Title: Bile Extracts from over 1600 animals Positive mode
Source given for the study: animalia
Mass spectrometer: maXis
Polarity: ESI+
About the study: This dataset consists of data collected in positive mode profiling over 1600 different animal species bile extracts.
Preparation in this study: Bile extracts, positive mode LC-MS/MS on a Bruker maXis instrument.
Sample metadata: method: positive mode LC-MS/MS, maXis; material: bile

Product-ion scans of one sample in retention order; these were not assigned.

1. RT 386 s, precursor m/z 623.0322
strong (>30%): 477.9884 540.0045 558.0209 623.0312
medium (5-30%): 168.0063 184.0718 269.9336 289.9398 291.9336 309.9500 311.9471 331.9520 351.9602 353.9491 373.9580 393.9694 395.9654 413.9748 415.9738 455.9844 457.9784 475.9952 541.0113 559.0126
weak (<5%): 274.9356 287.9405 288.9375 329.9592

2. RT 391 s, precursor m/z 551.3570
strong (>30%): 551.3535
medium (5-30%): 184.0743
weak (<5%): 111.0413 272.2637 299.9996 300.2239 341.3073 426.2332 443.2462 461.2582 464.2748

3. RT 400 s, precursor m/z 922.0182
strong (>30%): 922.0058
medium (5-30%): 120.0831 135.0050 184.0748 213.0342 226.9526 301.1440 302.1462 421.2346 456.1360 591.2836 858.6147
weak (<5%): 452.1318 611.0635 675.2836

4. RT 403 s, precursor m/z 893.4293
strong (>30%): 893.4302
weak (<5%): 104.1027 135.0819 184.0621 288.2368 310.1905 362.9393 375.9832 419.2233 485.3554 644.0163 644.3813

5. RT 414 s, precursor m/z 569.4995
strong (>30%): 302.2425
medium (5-30%): 290.2433 301.1306 303.2462
weak (<5%): 123.1118 140.0675 200.9406 220.9395 283.2610 287.0878 290.1931 291.2455 301.0852 302.1460 303.1914 304.2365 465.2258 483.2540

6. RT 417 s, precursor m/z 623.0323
strong (>30%): 477.9891 540.0081 558.0180 623.0308
medium (5-30%): 245.9349 248.9821 269.9407 289.9445 290.9276 331.9564 351.9576 353.9565 393.9690 395.9706 413.9758 415.9701 455.9841 457.9800 475.9930 478.9713 478.9967 541.0179 559.0221
weak (<5%): 125.9920 291.9410 311.9491 329.9565 371.9638

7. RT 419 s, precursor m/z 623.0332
strong (>30%): 477.9888 540.0069 623.0338
medium (5-30%): 287.9390 291.9360 309.9503 311.9475 331.9515 351.9567 353.9535 393.9698 413.9798 415.9628 455.9873 457.9807 475.9903 478.9763 541.0093 558.0143
weak (<5%): 269.9420 329.9607 333.9401 349.9633 373.9748 391.9746 477.0053 494.0103 539.8751

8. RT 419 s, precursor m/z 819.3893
strong (>30%): 184.0734 819.3861
medium (5-30%): 135.0765
weak (<5%): 177.1642 183.9679 185.0800 186.0767 217.1052 336.9184 384.8990 421.2284 763.5884 811.6097

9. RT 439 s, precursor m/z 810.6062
strong (>30%): 146.9844 184.0750
medium (5-30%): 185.0759 605.5575 627.5258 751.5278 752.5265 810.5988
weak (<5%): 121.1005 164.9972 186.0739 208.0035 244.9737 469.2866 506.3629 605.4734 605.5178 606.5268 606.5599 607.5452 625.5117 628.4821 628.5513 629.5410 749.4849 752.4407 753.5441 808.5922

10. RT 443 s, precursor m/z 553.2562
strong (>30%): 149.0238 553.2542
medium (5-30%): 150.0177 158.1019 184.0723 369.3347
weak (<5%): 135.0032 158.9258 291.9688 361.1226 406.2067

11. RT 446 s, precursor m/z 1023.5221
strong (>30%): 1023.5198
medium (5-30%): 135.0042 161.0417 209.1206 226.9591 285.1566 304.8915 325.1858 521.2869 569.2850 627.3304 712.4976 810.3884 810.5858 969.4340 970.4738

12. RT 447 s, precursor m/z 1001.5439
strong (>30%): 135.0843 237.1487 521.2854
medium (5-30%): 107.0434 161.0973 173.0962 174.0950 175.1149 184.0744 191.1104 192.1057 207.1436 209.1256 235.1068 238.1546 265.1767 292.1177 308.0963 325.1439 325.1799 327.1959 462.7051 522.2766 522.3158 594.9207 609.3130 644.4201 805.4423
